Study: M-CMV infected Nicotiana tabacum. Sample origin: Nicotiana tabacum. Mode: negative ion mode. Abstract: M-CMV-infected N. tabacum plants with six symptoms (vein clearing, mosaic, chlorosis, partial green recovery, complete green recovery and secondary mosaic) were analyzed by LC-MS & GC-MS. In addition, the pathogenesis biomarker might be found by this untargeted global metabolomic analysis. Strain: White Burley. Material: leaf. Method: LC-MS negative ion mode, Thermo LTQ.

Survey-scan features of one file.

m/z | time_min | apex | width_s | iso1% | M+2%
512.6 | 5.34 | 1.7e3 | 5 | - | -
209.2 | 5.34 | 1.7e3 | 27 | - | -
837.2 | 5.34 | 1.6e3 | 5 | - | -
690.4 | 5.34 | 1.6e3 | 6 | - | -
461.7 | 5.34 | 1.5e3 | 4 | - | -
891.5 | 5.34 | 9.2e2 | 4 | - | -
879.9 | 5.34 | 7.3e2 | 5 | - | -
458.9 | 5.35 | 3.2e3 | 5 | - | -
460.8 | 5.35 | 1.4e3 | 7 | - | -
480.6 | 5.35 | 1.1e3 | 4 | - | -
386.6 | 5.36 | 2.1e3 | 4 | - | -
247.2 | 5.36 | 1.4e3 | 1 | - | -
449.4 | 5.36 | 1.4e3 | 6 | - | -
458.4 | 5.36 | 1.3e3 | 7 | - | -
340.6 | 5.36 | 1.3e3 | 2 | - | -
821.8 | 5.36 | 1.2e3 | 7 | - | -
467.4 | 5.36 | 1.1e3 | 5 | - | -
720.5 | 5.36 | 9.3e2 | 3 | - | -
232.2 | 5.36 | 8.4e2 | 23 | - | -
671.6 | 5.36 | 8.4e2 | 2 | - | -
395.2 | 5.37 | 5.7e3 | 3 | - | -
371.6 | 5.37 | 4.8e3 | 2 | - | -
848.0 | 5.37 | 2.8e3 | 4 | - | -
613.5 | 5.37 | 2.6e3 | 3 | 48 | -
959.6 | 5.37 | 1.9e3 | 3 | - | -
680.6 | 5.37 | 1.3e3 | 3 | - | -
474.4 | 5.37 | 1.1e3 | 6 | - | -
492.5 | 5.37 | 8.6e2 | 3 | - | -
642.5 | 5.37 | 5.1e3 | 4 | - | -
396.3 | 5.37 | 2.5e3 | 4 | - | -
803.5 | 5.37 | 1.5e3 | 9 | - | -
211.2 | 5.37 | 1.3e3 | 4 | - | -
263.4 | 5.38 | 4.2e3 | 2 | 30 | -
275.3 | 5.38 | 1.5e3 | 3 | - | -
628.8 | 5.38 | 1.3e3 | 5 | - | -
457.0 | 5.39 | 5.3e3 | 7 | - | -
457.4 | 5.39 | 2.0e3 | 5 | - | -
668.4 | 5.39 | 1.9e3 | 12 | - | -
420.8 | 5.39 | 1.9e3 | 4 | - | -
695.3 | 5.39 | 1.5e3 | 4 | - | -
971.6 | 5.39 | 1.2e3 | 3 | - | -
686.7 | 5.39 | 1.0e3 | 2 | - | -
509.4 | 5.40 | 5.2e3 | 3 | - | -
239.3 | 5.40 | 4.8e3 | 3 | 28 | -
641.8 | 5.40 | 3.5e3 | 4 | - | -
320.7 | 5.40 | 3.4e3 | 4 | - | -
508.4 | 5.40 | 3.1e3 | 2 | - | -
98.0 | 5.40 | 2.0e3 | 11 | - | -
414.3 | 5.40 | 1.8e3 | 7 | - | -
737.7 | 5.40 | 1.7e3 | 10 | - | -
384.4 | 5.40 | 1.1e3 | 8 | - | -
780.7 | 5.40 | 1.0e3 | 6 | - | -
683.5 | 5.40 | 2.4e3 | 4 | - | -
709.0 | 5.40 | 2.3e3 | 4 | - | -
663.8 | 5.40 | 1.7e3 | 3 | - | -
973.6 | 5.40 | 1.6e3 | 3 | - | -
237.2 | 5.40 | 1.2e3 | 4 | - | -
316.5 | 5.40 | 1.1e3 | 3 | - | -
273.2 | 5.40 | 8.9e2 | 2 | - | -
351.4 | 5.41 | 4.6e3 | 3 | - | -
428.9 | 5.41 | 3.0e3 | 3 | - | -
251.2 | 5.41 | 2.7e3 | 6 | - | -
627.8 | 5.41 | 2.0e3 | 9 | - | -
696.7 | 5.41 | 1.5e3 | 3 | - | -
755.5 | 5.41 | 1.5e3 | 7 | - | -
943.8 | 5.41 | 1.4e3 | 5 | - | -
380.8 | 5.41 | 1.3e3 | 2 | - | -
667.5 | 5.42 | 3.9e3 | 10 | - | -
862.3 | 5.42 | 3.0e3 | 4 | 48 | -
653.7 | 5.42 | 3.0e3 | 3 | - | -
527.6 | 5.42 | 2.3e3 | 3 | - | -
497.4 | 5.42 | 1.9e3 | 4 | - | -
609.2 | 5.42 | 1.7e3 | 3 | - | -
376.3 | 5.42 | 1.6e3 | 9 | - | -
458.0 | 5.42 | 1.4e3 | 5 | - | -
280.4 | 5.42 | 1.3e3 | 5 | - | -
221.3 | 5.42 | 4.8e3 | 2 | - | -
295.3 | 5.42 | 4.1e3 | 3 | - | -
836.8 | 5.42 | 2.0e3 | 8 | - | -
310.6 | 5.42 | 1.9e3 | 4 | - | -
811.5 | 5.42 | 1.5e3 | 4 | - | -
579.4 | 5.42 | 1.1e3 | 2 | - | -
217.2 | 5.42 | 7.3e2 | 4 | - | -
595.5 | 5.43 | 5.9e3 | 4 | - | -
441.4 | 5.43 | 5.8e3 | 2 | - | -
334.5 | 5.43 | 4.6e3 | 24 | - | -
728.7 | 5.43 | 4.3e3 | 2 | 65 | -
286.4 | 5.43 | 3.7e3 | 2 | - | -
401.3 | 5.43 | 3.2e3 | 4 | - | -
727.7 | 5.43 | 2.1e3 | 4 | - | -
465.6 | 5.43 | 2.0e3 | 3 | - | -
222.4 | 5.43 | 1.9e3 | 5 | - | -
672.9 | 5.43 | 1.8e3 | 3 | - | -
803.1 | 5.43 | 1.7e3 | 4 | - | -
768.9 | 5.43 | 1.6e3 | 2 | - | -
877.8 | 5.43 | 1.4e3 | 3 | - | -
515.5 | 5.43 | 1.4e3 | 7 | - | -
820.4 | 5.43 | 1.1e3 | 4 | - | -
886.4 | 5.44 | 4.2e3 | 6 | - | -
973.0 | 5.44 | 4.1e3 | 3 | - | -
